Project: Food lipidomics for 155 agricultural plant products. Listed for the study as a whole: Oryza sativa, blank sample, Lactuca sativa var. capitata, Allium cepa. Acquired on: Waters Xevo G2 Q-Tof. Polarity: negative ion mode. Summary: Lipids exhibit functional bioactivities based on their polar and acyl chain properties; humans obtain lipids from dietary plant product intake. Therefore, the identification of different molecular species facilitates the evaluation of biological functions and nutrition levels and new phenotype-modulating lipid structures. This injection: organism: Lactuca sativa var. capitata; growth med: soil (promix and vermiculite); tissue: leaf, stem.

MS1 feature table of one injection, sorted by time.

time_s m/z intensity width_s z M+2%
361 955.7206 1.6e2 4 - -
362 693.4538 2.4e2 9 - -
362 148.0488 1.6e2 5 - -
362 860.6477 4.6e2 5 - -
363 197.8087 2.9e2 7 - -
364 697.4737 2.6e2 7 - -
364 672.4718 2.0e2 10 - -
366 666.6418 3.3e2 3 - -
366 195.8113 2.9e2 6 - -
367 705.6191 1.8e2 3 - -
367 872.6767 5.3e2 3 - -
367 742.6655 4.2e2 5 - -
367 1083.7605 3.6e2 6 - -
368 852.6427 4.3e2 7 - -
368 742.6552 3.4e2 11 - -
368 842.5768 3.2e2 4 - -
368 863.6255 2.9e2 5 - -
368 1071.7392 3.3e2 5 - -
368 322.7167 1.8e2 5 - -
368 726.6590 2.9e2 6 - -
368 757.6706 1.8e2 2 - -
369 873.6782 4.6e2 6 1 -
369 505.4654 4.1e2 7 - -
369 796.6686 2.4e2 5 - -
369 939.5362 1.7e2 4 - -
369 1057.7610 1.7e2 9 - -
369 876.6578 6.4e2 4 - -
369 678.6550 3.1e2 3 - -
369 762.5836 2.3e2 7 - -
370 792.6883 4.5e2 5 - -
370 714.6220 4.3e2 5 - -
370 822.6529 3.4e2 4 - -
370 911.6225 2.0e2 4 - -
370 774.6641 1.9e2 4 - -
370 430.6243 1.5e2 9 - -
371 897.6820 6.1e2 6 - -
371 799.6574 2.9e2 4 - -
371 814.6513 2.1e2 3 - -
372 761.5903 6.2e2 7 - -
372 176.8478 6.0e2 3 - -
372 877.6665 4.1e2 6 - -
372 911.7036 1.5e2 3 - -
372 180.8416 4.3e2 4 - -
372 808.6073 3.4e2 3 - -
372 1223.8482 1.7e2 4 1 -
373 870.6297 4.9e2 3 - -
373 894.6572 4.0e2 4 1 -
373 884.6695 2.3e2 3 - -
373 106.0411 2.2e2 3 - -
373 320.7205 2.0e2 7 - -
373 912.6462 1.8e2 6 - -
373 716.6232 1.7e2 3 - -
373 897.7018 6.6e2 7 - -
373 842.6043 4.1e2 7 - -
373 825.6516 2.4e2 7 - -
373 793.4304 1.5e2 2 - -
373 1130.7172 1.5e2 3 - -
373 825.6322 3.7e2 2 - -
373 878.6703 1.7e2 3 - -
374 944.7384 5.5e2 4 1 -
374 144.8829 2.8e2 11 - -
374 898.6928 2.6e2 3 1 -
374 741.6258 2.1e2 2 - -
374 843.5902 2.1e2 2 - -
374 936.7086 1.9e2 5 - -
374 802.5564 1.8e2 2 1 -
374 928.6942 1.5e2 1 - -
374 878.6767 1.4e2 4 - -
374 1097.7568 2.2e2 2 - -
374 180.8383 5.2e2 3 - -
374 876.6787 4.9e2 3 - -
374 671.4660 4.9e2 5 1 -
374 904.6565 4.7e2 3 - -
374 1127.7264 4.6e2 6 1 -
374 852.6551 4.1e2 2 - -
374 107.0248 3.1e2 1 - -
374 669.4550 2.5e2 3 - -
374 935.7082 1.8e2 2 - -
374 693.4551 5.9e2 10 - -
374 695.4601 5.6e2 3 - -
374 991.7479 4.0e2 5 - -
374 951.5162 1.9e2 4 - -
375 916.6993 4.9e2 4 - -
375 912.6778 3.3e2 1 - -
375 911.6861 3.2e2 3 - -
375 902.6785 2.9e2 2 - -
375 934.6988 2.9e2 2 1 -
375 945.7343 2.6e2 2 - -
375 827.6339 2.3e2 5 - -
375 940.7179 2.0e2 2 - -
376 505.4567 2.5e2 5 - -
376 937.6479 2.4e2 1 - -
376 695.4670 4.3e2 4 1 -
376 868.6095 1.8e2 3 - -
376 871.5565 5.6e2 3 - -
376 916.6860 4.8e2 6 - -
376 1092.7568 2.1e2 3 - -
376 875.6457 6.3e2 3 1 -
376 1056.7758 5.1e2 4 - -
376 199.8048 4.2e2 4 - -
